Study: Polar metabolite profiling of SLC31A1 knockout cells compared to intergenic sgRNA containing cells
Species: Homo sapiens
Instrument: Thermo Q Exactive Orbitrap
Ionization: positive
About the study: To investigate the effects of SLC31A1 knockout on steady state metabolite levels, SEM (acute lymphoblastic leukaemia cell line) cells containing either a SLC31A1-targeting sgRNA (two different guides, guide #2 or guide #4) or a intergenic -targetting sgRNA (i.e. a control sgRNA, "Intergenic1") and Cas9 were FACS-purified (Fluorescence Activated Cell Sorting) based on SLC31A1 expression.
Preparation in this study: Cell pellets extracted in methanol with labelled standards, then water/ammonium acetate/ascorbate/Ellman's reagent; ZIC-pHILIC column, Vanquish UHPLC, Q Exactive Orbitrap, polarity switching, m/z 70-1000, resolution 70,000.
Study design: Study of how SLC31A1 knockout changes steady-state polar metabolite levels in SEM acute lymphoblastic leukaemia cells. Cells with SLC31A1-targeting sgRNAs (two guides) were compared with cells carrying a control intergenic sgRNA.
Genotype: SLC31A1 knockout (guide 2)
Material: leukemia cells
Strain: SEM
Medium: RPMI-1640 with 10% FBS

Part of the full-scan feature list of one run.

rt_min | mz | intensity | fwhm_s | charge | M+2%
2.54 | 138.091 | 8.5e5 | 14 | 1 | -
2.56 | 256.081 | 7.0e5 | 12 | 1 | -
2.56 | 162.055 | 6.8e5 | 12 | 1 | -
2.56 | 239.055 | 5.2e5 | 10 | - | -
2.56 | 304.299 | 1.8e5 | 40 | - | -
2.56 | 202.144 | 1.5e5 | 24 | - | -
2.56 | 227.128 | 1.5e5 | 41 | - | -
2.56 | 263.139 | 1.0e5 | 20 | - | -
2.56 | 261.037 | 9.9e4 | 9 | - | -
2.58 | 241.104 | 2.4e5 | 29 | - | -
2.58 | 245.138 | 1.9e5 | 33 | - | -
2.58 | 250.988 | 1.4e5 | 89 | - | -
2.58 | 569.010 | 1.0e5 | 21 | - | -
2.60 | 165.048 | 2.2e5 | 14 | - | -
2.60 | 144.102 | 1.3e5 | 48 | - | -
2.60 | 273.130 | 1.1e5 | 20 | - | -
2.60 | 462.966 | 1.0e5 | 38 | - | -
2.62 | 157.072 | 2.4e5 | 22 | - | -
2.62 | 127.050 | 2.1e5 | 12 | - | -
2.62 | 280.165 | 1.1e5 | 41 | - | -
2.64 | 208.016 | 1.0e6 | 16 | 1 | 34
2.64 | 89.060 | 6.1e5 | 10 | - | -
2.64 | 110.060 | 1.7e5 | 16 | - | -
2.64 | 187.083 | 1.6e5 | 23 | - | -
2.64 | 116.016 | 1.6e5 | 14 | - | -
2.64 | 413.079 | 1.2e5 | 26 | - | -
2.64 | 203.081 | 1.2e5 | 15 | - | -
2.64 | 85.039 | 9.7e4 | 23 | - | -
2.66 | 168.123 | 1.0e6 | 10 | - | -
2.66 | 170.045 | 3.2e5 | 15 | - | -
2.66 | 188.055 | 1.3e5 | 19 | - | -
2.66 | 223.096 | 1.2e5 | 12 | - | -
2.68 | 130.086 | 6.4e5 | 15 | - | -
2.68 | 194.081 | 3.7e5 | 17 | - | -
2.68 | 182.045 | 3.6e5 | 19 | - | -
2.68 | 120.081 | 1.3e5 | 23 | - | -
2.68 | 283.165 | 1.0e5 | 38 | - | -
2.70 | 229.154 | 2.3e5 | 45 | - | -
2.70 | 523.209 | 1.5e5 | 28 | - | -
2.70 | 260.185 | 1.5e5 | 26 | - | -
2.72 | 198.076 | 1.0e6 | 12 | 1 | -
2.72 | 437.046 | 6.5e5 | 22 | 1 | -
2.72 | 397.155 | 2.7e5 | 21 | - | -
2.72 | 206.139 | 2.5e5 | 13 | - | -
2.72 | 299.951 | 1.6e5 | 15 | - | -
2.72 | 221.092 | 1.2e5 | 9 | - | -
2.74 | 187.060 | 7.7e5 | 14 | 1 | -
2.74 | 568.991 | 3.6e5 | 22 | 1 | 20
2.74 | 140.034 | 2.1e5 | 12 | - | -
2.74 | 168.069 | 2.0e5 | 93 | - | -
2.74 | 501.228 | 1.7e5 | 37 | - | -
2.74 | 213.123 | 1.4e5 | 48 | - | -
2.74 | 217.061 | 1.3e5 | 12 | - | -
2.74 | 245.100 | 1.2e5 | 12 | - | -
2.76 | 100.076 | 5.1e5 | 50 | - | -
2.76 | 365.206 | 2.7e5 | 146 | - | -
2.76 | 171.076 | 2.5e5 | 21 | - | -
2.76 | 131.081 | 1.7e5 | 10 | - | -
2.76 | 185.128 | 1.4e5 | 23 | - | -
2.78 | 298.096 | 5.9e5 | 14 | 1 | -
2.78 | 142.086 | 2.7e5 | 94 | - | -
2.78 | 178.050 | 2.7e5 | 13 | - | -
2.78 | 459.029 | 1.2e5 | 23 | - | -
2.78 | 155.070 | 1.2e5 | 37 | - | -
2.78 | 223.117 | 1.0e5 | 13 | - | -
2.79 | 313.175 | 4.4e5 | 125 | 1 | -
2.79 | 366.075 | 2.5e5 | 23 | - | -
2.79 | 243.134 | 1.8e5 | 26 | - | -
2.79 | 395.036 | 1.3e5 | 19 | - | -
2.81 | 111.055 | 4.2e5 | 12 | - | -
2.81 | 133.028 | 1.4e5 | 10 | - | -
2.81 | 469.201 | 1.0e5 | 55 | - | -
2.83 | 169.097 | 7.3e5 | 14 | 1 | -
2.83 | 217.107 | 2.9e5 | 22 | - | -
2.83 | 96.044 | 2.2e5 | 13 | - | -
2.83 | 173.081 | 1.4e5 | 21 | - | -
2.83 | 139.039 | 1.1e5 | 52 | - | -
2.85 | 432.039 | 3.8e5 | 23 | - | -
2.85 | 229.104 | 1.5e5 | 26 | - | -
2.85 | 370.045 | 1.2e5 | 70 | - | -
2.85 | 211.144 | 1.1e5 | 49 | - | -
2.85 | 291.141 | 1.1e5 | 17 | - | -
2.87 | 208.154 | 7.4e5 | 15 | 1 | -
2.87 | 166.097 | 7.1e5 | 19 | 1 | -
2.87 | 126.091 | 2.6e5 | 92 | - | -
2.87 | 157.050 | 2.1e5 | 22 | - | -
2.87 | 226.107 | 1.6e5 | 68 | - | -
2.89 | 157.061 | 6.4e5 | 13 | - | -
2.89 | 395.139 | 2.6e5 | 15 | - | -
2.89 | 261.121 | 2.3e5 | 86 | - | -
2.89 | 373.157 | 1.0e5 | 24 | - | -
2.89 | 448.992 | 1.0e5 | 22 | - | -
2.91 | 245.092 | 1.4e5 | 17 | - | -
2.91 | 537.020 | 1.2e5 | 38 | - | -
2.91 | 167.034 | 1.0e5 | 55 | - | -
2.91 | 118.050 | 1.0e5 | 10 | - | -
2.91 | 236.072 | 9.9e4 | 55 | - | -
2.93 | 158.118 | 6.4e5 | 12 | - | -
2.93 | 180.065 | 3.7e5 | 17 | - | -
2.93 | 74.060 | 1.8e5 | 34 | - | -
2.93 | 433.030 | 1.3e5 | 20 | - | -
2.93 | 165.066 | 1.2e5 | 52 | - | -
2.95 | 102.055 | 9.1e5 | 62 | - | -
2.95 | 196.060 | 8.7e5 | 27 | 1 | -
2.95 | 170.081 | 5.6e5 | 12 | - | -
2.95 | 313.136 | 3.1e5 | 21 | - | -
2.95 | 184.097 | 3.1e5 | 12 | - | -
2.95 | 399.170 | 2.6e5 | 44 | - | -
2.95 | 265.070 | 2.5e5 | 10 | - | -
2.95 | 183.076 | 2.4e5 | 45 | - | -
2.95 | 257.149 | 2.0e5 | 93 | - | -
2.95 | 147.080 | 1.6e5 | 103 | - | -
2.95 | 178.071 | 1.5e5 | 12 | - | -
2.95 | 259.115 | 1.3e5 | 26 | - | -
2.95 | 212.055 | 1.1e5 | 19 | - | -
2.95 | 224.103 | 9.7e4 | 19 | - | -
2.97 | 163.039 | 4.7e5 | 10 | - | -
2.97 | 134.081 | 4.0e5 | 14 | - | -
2.97 | 169.050 | 2.7e5 | 10 | - | -
2.97 | 409.015 | 2.4e5 | 16 | - | -
2.97 | 150.055 | 2.3e5 | 14 | - | -
2.97 | 140.071 | 2.1e5 | 14 | - | -
2.97 | 212.084 | 1.8e5 | 55 | - | -
2.97 | 79.021 | 1.7e5 | 12 | - | -
2.97 | 84.064 | 1.6e5 | 40 | - | -
2.97 | 371.091 | 1.6e5 | 17 | - | -
2.97 | 86.096 | 1.5e5 | 49 | - | -
2.97 | 343.146 | 1.4e5 | 24 | - | -
2.97 | 225.123 | 1.1e5 | 76 | - | -
2.97 | 219.026 | 1.1e5 | 12 | - | -
2.97 | 514.931 | 1.1e5 | 52 | - | -
2.97 | 178.097 | 1.1e5 | 26 | - | -
2.97 | 174.058 | 1.1e5 | 14 | - | -
2.99 | 144.066 | 6.9e5 | 14 | - | -
2.99 | 192.069 | 6.3e5 | 13 | - | -
2.99 | 250.051 | 4.2e5 | 65 | - | -
2.99 | 154.044 | 3.3e5 | 149 | - | -
2.99 | 181.049 | 3.0e5 | 12 | - | -
2.99 | 761.991 | 2.5e5 | 21 | 1 | -
2.99 | 430.997 | 2.0e5 | 17 | - | -
2.99 | 174.076 | 1.9e5 | 21 | - | -
2.99 | 601.265 | 1.7e5 | 36 | - | -
2.99 | 150.058 | 1.4e5 | 13 | - | -
2.99 | 251.016 | 1.3e5 | 10 | - | -
2.99 | 146.063 | 1.2e5 | 13 | - | -
2.99 | 228.086 | 1.1e5 | 62 | - | -
2.99 | 284.294 | 1.1e5 | 41 | - | -
2.99 | 164.080 | 1.0e5 | 31 | - | -
3.01 | 159.076 | 2.9e5 | 12 | - | -
3.01 | 282.206 | 1.9e5 | 23 | - | -
3.01 | 284.934 | 1.8e5 | 61 | - | -
3.01 | 231.123 | 1.4e5 | 19 | - | -
3.01 | 181.061 | 1.3e5 | 20 | - | -
3.01 | 541.234 | 1.3e5 | 35 | - | -
3.01 | 235.118 | 1.3e5 | 28 | - | -
3.01 | 313.123 | 1.1e5 | 9 | - | -
3.01 | 132.102 | 1.1e5 | 43 | - | -
3.01 | 124.052 | 1.0e5 | 6 | - | -
3.03 | 190.107 | 8.0e5 | 139 | 1 | -
3.03 | 235.080 | 1.8e5 | 62 | - | -
3.03 | 471.203 | 1.3e5 | 42 | - | -
3.03 | 387.171 | 1.1e5 | 26 | - | -
3.03 | 141.102 | 9.8e4 | 12 | - | -
3.05 | 172.116 | 9.0e5 | 91 | - | -
3.05 | 268.960 | 8.1e5 | 61 | - | -
3.05 | 194.085 | 6.4e5 | 127 | - | -
3.05 | 227.055 | 2.0e5 | 21 | - | -
3.05 | 513.227 | 1.1e5 | 24 | - | -
3.05 | 251.047 | 1.1e5 | 77 | - | -
3.07 | 157.170 | 6.4e5 | 45 | - | -
3.07 | 103.087 | 5.8e5 | 9 | - | -
3.07 | 98.071 | 5.3e5 | 5 | - | -
3.07 | 167.093 | 4.4e5 | 12 | - | -
3.07 | 242.066 | 3.7e5 | 29 | - | -
3.07 | 137.023 | 2.3e5 | 13 | - | -
3.07 | 119.081 | 2.1e5 | 10 | - | -
3.07 | 215.139 | 1.5e5 | 20 | - | -
3.07 | 146.165 | 1.5e5 | 51 | - | -
3.07 | 281.113 | 1.5e5 | 16 | - | -
3.07 | 172.072 | 1.3e5 | 15 | - | -
3.07 | 259.092 | 1.0e5 | 12 | - | -
3.09 | 184.060 | 3.7e5 | 20 | - | -
3.09 | 224.055 | 3.3e5 | 13 | - | -
3.09 | 90.055 | 2.2e5 | 16 | - | -
3.09 | 455.178 | 1.9e5 | 28 | - | -
3.11 | 189.066 | 8.7e5 | 13 | 1 | -
3.11 | 120.065 | 7.9e5 | 56 | - | -
3.11 | 97.040 | 7.0e5 | 9 | - | -
3.11 | 146.980 | 5.8e5 | 17 | - | -
3.11 | 170.092 | 3.4e5 | 13 | - | -
3.11 | 399.064 | 1.5e5 | 27 | - | -
3.12 | 246.170 | 1.1e6 | 16 | 1 | -
3.12 | 136.087 | 1.0e6 | 13 | 1 | -
3.12 | 97.076 | 6.4e5 | 10 | - | -
3.12 | 179.103 | 2.5e5 | 12 | - | -
3.14 | 355.063 | 7.9e5 | 15 | 1 | -
3.14 | 248.134 | 5.4e5 | 17 | - | -
3.14 | 194.118 | 5.3e5 | 103 | - | -
3.14 | 324.064 | 3.7e5 | 17 | - | -
3.14 | 239.175 | 2.9e5 | 21 | - | -
